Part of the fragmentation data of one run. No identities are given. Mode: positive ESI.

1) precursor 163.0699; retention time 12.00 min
mz 95.0482 intens 0.114; mz 100.9626 intens 0.073; mz 102.9693 intens 0.114; mz 105.0346 intens 1.000; mz 117.9578 intens 0.087; mz 117.9805 intens 0.137;
mz 119.9524 intens 0.151; mz 148.0366 intens 0.178

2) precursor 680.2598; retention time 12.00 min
mz 259.8884 intens 0.093; mz 337.1052 intens 1.000; mz 338.1048 intens 0.093; mz 365.1352 intens 0.747; mz 366.0572 intens 0.096; mz 366.1395 intens 0.201;
mz 415.8069 intens 0.079; mz 446.8313 intens 0.099; mz 503.7604 intens 0.061; mz 504.7449 intens 0.076; mz 517.2134 intens 0.117; mz 519.7159 intens 0.061;
mz 558.8647 intens 0.061; mz 636.5726 intens 0.064

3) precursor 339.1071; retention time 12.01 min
mz 337.1044 intens 1.000

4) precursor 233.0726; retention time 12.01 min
mz 128.9632 intens 0.389; mz 184.0006 intens 0.311; mz 188.9236 intens 0.600; mz 193.9309 intens 0.422; mz 201.1134 intens 0.267; mz 206.9304 intens 0.400;
mz 207.0521 intens 0.289; mz 209.0623 intens 1.000; mz 211.9387 intens 0.500; mz 215.0184 intens 0.422; mz 218.0732 intens 0.400; mz 219.9307 intens 0.311;
mz 219.9623 intens 0.322; mz 226.9584 intens 0.311

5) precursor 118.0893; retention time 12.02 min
mz 117.0171 intens 0.046; mz 117.9585 intens 0.110; mz 117.9770 intens 0.076; mz 118.0864 intens 1.000; mz 118.1196 intens 0.066

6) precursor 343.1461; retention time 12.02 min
mz 105.0319 intens 0.426; mz 162.9943 intens 0.041; mz 163.0749 intens 1.000; mz 164.0764 intens 0.149; mz 238.9320 intens 0.046; mz 253.0216 intens 0.054;
mz 256.8843 intens 0.047; mz 266.0198 intens 0.043; mz 269.0718 intens 0.044; mz 300.8813 intens 0.065; mz 302.8922 intens 0.044; mz 313.0592 intens 0.067;
mz 321.0327 intens 0.047; mz 341.1181 intens 0.046

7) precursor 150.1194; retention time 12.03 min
mz 99.0016 intens 0.055; mz 104.0087 intens 0.068; mz 105.0338 intens 1.000; mz 122.0153 intens 0.092; mz 126.9581 intens 0.052; mz 128.0201 intens 0.055;
mz 131.9439 intens 0.081; mz 135.0997 intens 0.286; mz 144.9755 intens 0.066

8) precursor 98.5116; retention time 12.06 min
mz 86.0045 intens 0.163; mz 87.0039 intens 1.000; mz 88.0017 intens 0.073; mz 88.0212 intens 0.101; mz 96.0083 intens 0.637; mz 97.0110 intens 0.304

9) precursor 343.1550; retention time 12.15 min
mz 95.0474 intens 0.037; mz 105.0333 intens 0.279; mz 163.0764 intens 1.000; mz 164.0793 intens 0.125; mz 165.0738 intens 0.055; mz 212.9918 intens 0.075;
mz 215.1306 intens 0.040; mz 241.0457 intens 0.036; mz 266.8861 intens 0.047; mz 277.0812 intens 0.050; mz 298.8841 intens 0.042; mz 300.8837 intens 0.036;
mz 319.8629 intens 0.036; mz 337.3795 intens 0.037

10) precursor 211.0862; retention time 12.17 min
mz 77.0359 intens 0.048; mz 105.0328 intens 0.200; mz 123.0453 intens 0.053; mz 125.9877 intens 0.037; mz 136.9093 intens 0.073; mz 144.0014 intens 0.046;
mz 149.0600 intens 1.000; mz 150.0614 intens 0.163; mz 168.9459 intens 0.092; mz 170.9579 intens 0.055; mz 172.0092 intens 0.041; mz 205.9398 intens 0.076

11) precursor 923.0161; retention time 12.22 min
mz 247.9322 intens 0.138; mz 321.9236 intens 0.108; mz 341.9382 intens 0.076; mz 431.9477 intens 0.074; mz 433.9461 intens 0.077; mz 451.9552 intens 0.091;
mz 453.9483 intens 0.116; mz 454.9395 intens 0.092; mz 565.9613 intens 0.182; mz 657.9778 intens 0.138; mz 677.9730 intens 0.600; mz 789.9899 intens 0.485;
mz 790.9950 intens 0.116; mz 923.0146 intens 1.000

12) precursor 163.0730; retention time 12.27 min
mz 105.0312 intens 1.000; mz 117.9648 intens 0.120; mz 117.9802 intens 0.399; mz 121.9538 intens 0.150; mz 126.0471 intens 0.135; mz 134.0763 intens 0.150;
mz 140.9944 intens 0.128; mz 147.0787 intens 0.165; mz 151.0077 intens 0.211; mz 152.9645 intens 0.150; mz 154.9440 intens 0.173; mz 159.0133 intens 0.120

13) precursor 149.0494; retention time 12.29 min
mz 88.0150 intens 0.082; mz 105.0321 intens 1.000; mz 106.0375 intens 0.110; mz 119.0879 intens 0.146; mz 122.0235 intens 0.091; mz 122.0421 intens 0.137;
mz 132.0058 intens 0.137; mz 135.0932 intens 0.082; mz 140.9517 intens 0.119; mz 142.9889 intens 0.096

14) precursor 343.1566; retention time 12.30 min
mz 77.0438 intens 0.101; mz 105.0334 intens 0.457; mz 149.0583 intens 0.116; mz 150.9840 intens 0.047; mz 159.9788 intens 0.052; mz 163.0763 intens 1.000;
mz 164.0751 intens 0.166; mz 193.0156 intens 0.062; mz 211.0174 intens 0.058; mz 274.8942 intens 0.047; mz 287.2320 intens 0.058; mz 317.3871 intens 0.045;
mz 323.1826 intens 0.060

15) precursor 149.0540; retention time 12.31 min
mz 84.9570 intens 0.065; mz 95.0496 intens 0.069; mz 105.0332 intens 1.000; mz 117.8409 intens 0.034; mz 121.0268 intens 0.050; mz 130.0004 intens 0.048;
mz 138.9535 intens 0.048; mz 145.9864 intens 0.073

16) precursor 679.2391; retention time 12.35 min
mz 222.0798 intens 0.065; mz 337.0731 intens 0.106; mz 337.1057 intens 0.526; mz 338.0762 intens 0.053; mz 338.1054 intens 0.289; mz 365.1383 intens 1.000;
mz 366.1339 intens 0.333; mz 386.8071 intens 0.051; mz 401.8344 intens 0.051; mz 487.8481 intens 0.045; mz 576.2056 intens 0.063; mz 577.1833 intens 0.055;
mz 592.3432 intens 0.053; mz 596.4686 intens 0.053

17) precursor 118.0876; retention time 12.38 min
mz 76.9380 intens 0.088; mz 116.1038 intens 0.075; mz 118.0877 intens 1.000

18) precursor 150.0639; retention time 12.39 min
mz 95.0496 intens 0.272; mz 105.0324 intens 1.000; mz 106.0365 intens 0.412; mz 122.0179 intens 0.228; mz 132.1161 intens 0.281; mz 135.1079 intens 0.483;
mz 136.1074 intens 0.149; mz 144.9815 intens 0.140; mz 150.0629 intens 0.982

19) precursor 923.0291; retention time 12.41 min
mz 245.9365 intens 0.117; mz 247.9310 intens 0.335; mz 319.9327 intens 0.153; mz 321.9311 intens 0.256; mz 342.9174 intens 0.111; mz 431.9427 intens 0.113;
mz 453.9542 intens 0.185; mz 543.9548 intens 0.124; mz 545.9565 intens 0.160; mz 565.9636 intens 0.532; mz 677.9788 intens 0.655; mz 678.9786 intens 0.140;
mz 789.9874 intens 1.000; mz 807.9875 intens 0.133

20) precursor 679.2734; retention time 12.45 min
mz 160.9957 intens 0.096; mz 287.7576 intens 0.093; mz 337.1051 intens 0.516; mz 338.1044 intens 0.340; mz 365.1354 intens 1.000; mz 366.1416 intens 0.364;
mz 433.9675 intens 0.133; mz 503.9143 intens 0.096; mz 553.7111 intens 0.083; mz 566.7301 intens 0.145; mz 576.7186 intens 0.086; mz 584.3547 intens 0.161;
mz 598.3703 intens 0.120; mz 606.7320 intens 0.114

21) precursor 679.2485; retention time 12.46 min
mz 337.1036 intens 0.536; mz 338.1109 intens 0.192; mz 365.0936 intens 0.038; mz 365.1363 intens 1.000; mz 366.1369 intens 0.131; mz 374.3499 intens 0.052;
mz 388.8133 intens 0.058; mz 394.8315 intens 0.045; mz 469.3459 intens 0.040; mz 553.2119 intens 0.045; mz 563.9191 intens 0.058; mz 565.1004 intens 0.037;
mz 582.0593 intens 0.056; mz 585.5391 intens 0.047

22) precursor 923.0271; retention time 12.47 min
mz 247.9301 intens 0.260; mz 250.9114 intens 0.096; mz 256.9640 intens 0.094; mz 321.9263 intens 0.148; mz 339.9419 intens 0.130; mz 341.9408 intens 0.168;
mz 342.9145 intens 0.094; mz 433.9429 intens 0.166; mz 453.9519 intens 0.129; mz 565.9642 intens 0.218; mz 677.9780 intens 0.673; mz 678.9812 intens 0.133;
mz 789.9940 intens 1.000; mz 790.9944 intens 0.132

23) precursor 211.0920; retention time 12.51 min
mz 77.0340 intens 0.047; mz 81.0720 intens 0.056; mz 95.0428 intens 0.059; mz 105.0153 intens 0.061; mz 105.0318 intens 0.166; mz 106.0367 intens 0.052;
mz 149.0264 intens 0.068; mz 149.0599 intens 1.000; mz 150.0616 intens 0.178; mz 168.0187 intens 0.098; mz 168.9778 intens 0.066; mz 185.0344 intens 0.105;
mz 193.1171 intens 0.059; mz 204.9741 intens 0.129

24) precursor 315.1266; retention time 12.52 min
mz 105.0335 intens 0.111; mz 148.9776 intens 0.025; mz 149.0594 intens 1.000; mz 150.0634 intens 0.125

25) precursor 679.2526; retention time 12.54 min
mz 226.0462 intens 0.061; mz 273.8858 intens 0.048; mz 337.0612 intens 0.090; mz 337.1018 intens 0.395; mz 338.1065 intens 0.188; mz 339.1120 intens 0.099;
mz 365.1379 intens 1.000; mz 366.1392 intens 0.445; mz 424.2439 intens 0.053; mz 433.0541 intens 0.053; mz 508.2346 intens 0.048; mz 550.2992 intens 0.048;
mz 584.5017 intens 0.059; mz 610.4257 intens 0.051

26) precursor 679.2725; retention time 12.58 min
mz 76.0943 intens 0.033; mz 337.0647 intens 0.087; mz 337.1034 intens 0.400; mz 338.1039 intens 0.153; mz 354.8989 intens 0.038; mz 365.1362 intens 1.000;
mz 366.0805 intens 0.037; mz 366.1431 intens 0.127; mz 374.9532 intens 0.028; mz 382.3969 intens 0.031; mz 462.7372 intens 0.045; mz 497.2807 intens 0.034;
mz 572.3826 intens 0.030; mz 573.2943 intens 0.033

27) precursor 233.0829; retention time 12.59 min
mz 118.9643 intens 0.352; mz 136.9753 intens 0.338; mz 150.0628 intens 0.310; mz 209.0646 intens 0.352; mz 214.9996 intens 0.535; mz 215.0242 intens 1.000;
mz 220.2075 intens 0.535

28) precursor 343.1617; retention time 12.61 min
mz 105.0323 intens 0.262; mz 114.1232 intens 0.073; mz 149.0560 intens 0.045; mz 163.0752 intens 1.000; mz 164.0776 intens 0.146; mz 173.1311 intens 0.049;
mz 203.0612 intens 0.035; mz 208.8830 intens 0.033; mz 221.0057 intens 0.033; mz 227.0670 intens 0.032; mz 283.0274 intens 0.039; mz 291.1301 intens 0.039;
mz 325.8551 intens 0.035; mz 332.0536 intens 0.044

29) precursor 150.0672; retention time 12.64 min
mz 89.0618 intens 0.248; mz 98.9878 intens 0.128; mz 99.0102 intens 0.227; mz 104.0093 intens 0.192; mz 105.0332 intens 1.000; mz 121.9643 intens 0.206;
mz 131.9263 intens 0.121; mz 131.9976 intens 0.255; mz 135.1007 intens 0.270

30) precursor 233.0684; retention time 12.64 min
mz 105.0340 intens 1.000; mz 106.0374 intens 0.292; mz 153.9017 intens 0.369; mz 154.9437 intens 0.385; mz 187.9891 intens 0.246; mz 192.9758 intens 0.431;
mz 197.0089 intens 0.677; mz 201.9307 intens 0.277; mz 227.9605 intens 0.308

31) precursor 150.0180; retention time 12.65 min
mz 105.0323 intens 1.000; mz 120.9802 intens 0.084; mz 122.0216 intens 0.164; mz 122.0941 intens 0.084; mz 126.9959 intens 0.097; mz 131.9989 intens 0.109;
mz 135.1034 intens 0.290; mz 146.0257 intens 0.084; mz 148.1273 intens 0.160

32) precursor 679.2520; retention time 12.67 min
mz 149.0569 intens 0.071; mz 163.0786 intens 0.088; mz 337.0695 intens 0.119; mz 337.1054 intens 0.967; mz 363.1738 intens 0.083; mz 365.1342 intens 1.000;
mz 366.0128 intens 0.091; mz 366.1339 intens 0.470; mz 415.4259 intens 0.076; mz 428.9843 intens 0.076; mz 429.0244 intens 0.091; mz 617.3909 intens 0.086;
mz 628.7007 intens 0.071; mz 650.2344 intens 0.093

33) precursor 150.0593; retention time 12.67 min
mz 77.0379 intens 0.139; mz 105.0336 intens 1.000; mz 105.0598 intens 0.245; mz 106.0414 intens 0.292; mz 118.0145 intens 0.126; mz 126.9915 intens 0.172;
mz 135.1036 intens 0.484; mz 139.9830 intens 0.126; mz 146.0286 intens 0.133; mz 147.0422 intens 0.212; mz 150.0602 intens 0.504

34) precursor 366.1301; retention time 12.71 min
mz 109.0250 intens 0.965; mz 128.1145 intens 0.896; mz 150.0637 intens 0.862; mz 151.1017 intens 0.828; mz 175.1329 intens 0.793; mz 196.9975 intens 0.931;
mz 240.8516 intens 0.828; mz 244.1036 intens 0.690; mz 279.8348 intens 0.759; mz 282.0828 intens 0.690; mz 308.8748 intens 0.690; mz 320.8842 intens 1.000;
mz 342.8856 intens 0.759; mz 361.8732 intens 0.690

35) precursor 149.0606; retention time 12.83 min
mz 88.0128 intens 0.027; mz 105.0345 intens 0.217; mz 106.0448 intens 0.029; mz 135.1066 intens 0.026; mz 142.9813 intens 0.020; mz 149.0587 intens 1.000

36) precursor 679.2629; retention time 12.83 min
mz 163.0714 intens 0.051; mz 225.1417 intens 0.047; mz 243.0891 intens 0.046; mz 288.8693 intens 0.055; mz 337.1028 intens 0.464; mz 338.0962 intens 0.089;
mz 339.1065 intens 0.055; mz 365.1369 intens 1.000; mz 366.0403 intens 0.053; mz 366.1340 intens 0.235; mz 543.1957 intens 0.064; mz 554.2415 intens 0.047;
mz 622.7040 intens 0.066; mz 658.5154 intens 0.049

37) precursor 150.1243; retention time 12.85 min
mz 95.0856 intens 0.087; mz 105.0354 intens 0.841; mz 115.0030 intens 0.069; mz 131.9216 intens 0.090; mz 134.0949 intens 0.087; mz 135.1067 intens 0.076;
mz 150.1281 intens 1.000

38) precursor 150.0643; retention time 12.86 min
mz 84.9562 intens 0.113; mz 98.9948 intens 0.104; mz 105.0334 intens 1.000; mz 106.0405 intens 0.208; mz 108.9862 intens 0.085; mz 110.0113 intens 0.109;
mz 122.0175 intens 0.094; mz 123.0204 intens 0.137; mz 124.9908 intens 0.127; mz 132.0014 intens 0.109; mz 134.0981 intens 0.090; mz 135.1049 intens 0.538;
mz 150.0645 intens 0.561

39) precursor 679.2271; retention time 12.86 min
mz 109.0300 intens 0.045; mz 216.0179 intens 0.042; mz 228.8500 intens 0.041; mz 337.1018 intens 0.412; mz 338.1032 intens 0.071; mz 365.1346 intens 1.000;
mz 366.1452 intens 0.176; mz 386.9649 intens 0.038; mz 433.9325 intens 0.035; mz 506.1451 intens 0.041; mz 535.3163 intens 0.036; mz 570.7664 intens 0.077;
mz 572.6984 intens 0.039; mz 596.8911 intens 0.036

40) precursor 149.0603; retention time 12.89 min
mz 77.0391 intens 0.009; mz 89.9411 intens 0.015; mz 105.0339 intens 0.174; mz 107.0355 intens 0.008; mz 119.0881 intens 0.019; mz 129.0124 intens 0.016;
mz 130.0104 intens 0.014; mz 131.9984 intens 0.008; mz 134.0862 intens 0.008; mz 136.1304 intens 0.011; mz 149.0601 intens 1.000

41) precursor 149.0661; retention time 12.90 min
mz 95.0508 intens 0.069; mz 105.0325 intens 1.000; mz 105.9536 intens 0.045; mz 121.9712 intens 0.047; mz 129.0328 intens 0.079; mz 131.9710 intens 0.047;
mz 134.0946 intens 0.043; mz 135.1023 intens 0.058

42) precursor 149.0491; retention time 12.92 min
mz 95.0431 intens 0.062; mz 105.0350 intens 1.000; mz 130.0041 intens 0.096; mz 131.0510 intens 0.080; mz 135.1031 intens 0.136; mz 143.0104 intens 0.065

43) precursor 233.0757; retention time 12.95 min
mz 107.0888 intens 0.061; mz 118.0000 intens 0.039; mz 121.0389 intens 0.049; mz 163.0733 intens 0.134; mz 167.9658 intens 0.056; mz 191.0378 intens 0.042;
mz 197.0128 intens 0.029; mz 203.9375 intens 0.041; mz 207.0283 intens 0.054; mz 209.0629 intens 0.148; mz 210.9293 intens 0.054; mz 216.0208 intens 0.041;
mz 227.9400 intens 0.042; mz 233.0768 intens 1.000

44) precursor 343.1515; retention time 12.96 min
mz 105.0341 intens 0.266; mz 149.0517 intens 0.034; mz 163.0746 intens 1.000; mz 164.0789 intens 0.213; mz 191.0157 intens 0.038; mz 218.9551 intens 0.051;
mz 269.9657 intens 0.042; mz 278.1833 intens 0.042; mz 283.0273 intens 0.034; mz 308.7603 intens 0.034; mz 311.0025 intens 0.039; mz 316.0289 intens 0.042;
mz 319.9872 intens 0.046; mz 332.2169 intens 0.035

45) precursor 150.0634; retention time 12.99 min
mz 100.0157 intens 0.179; mz 105.0362 intens 1.000; mz 128.0178 intens 0.205; mz 132.0013 intens 0.162; mz 135.1042 intens 0.530; mz 136.1079 intens 0.154;
mz 138.0441 intens 0.282; mz 138.0856 intens 0.137; mz 150.0605 intens 0.692

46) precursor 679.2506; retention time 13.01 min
mz 218.9474 intens 0.078; mz 325.8923 intens 0.059; mz 337.1057 intens 0.701; mz 338.1090 intens 0.141; mz 347.1908 intens 0.054; mz 365.1363 intens 1.000;
mz 366.1336 intens 0.295; mz 370.8666 intens 0.057; mz 392.4742 intens 0.054; mz 501.4297 intens 0.064; mz 543.9270 intens 0.071; mz 585.7808 intens 0.057;
mz 606.6439 intens 0.057; mz 661.5852 intens 0.064

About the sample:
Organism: Homo sapiens
MS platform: maXis
Material: feces
Dataset: Danone fermentation study
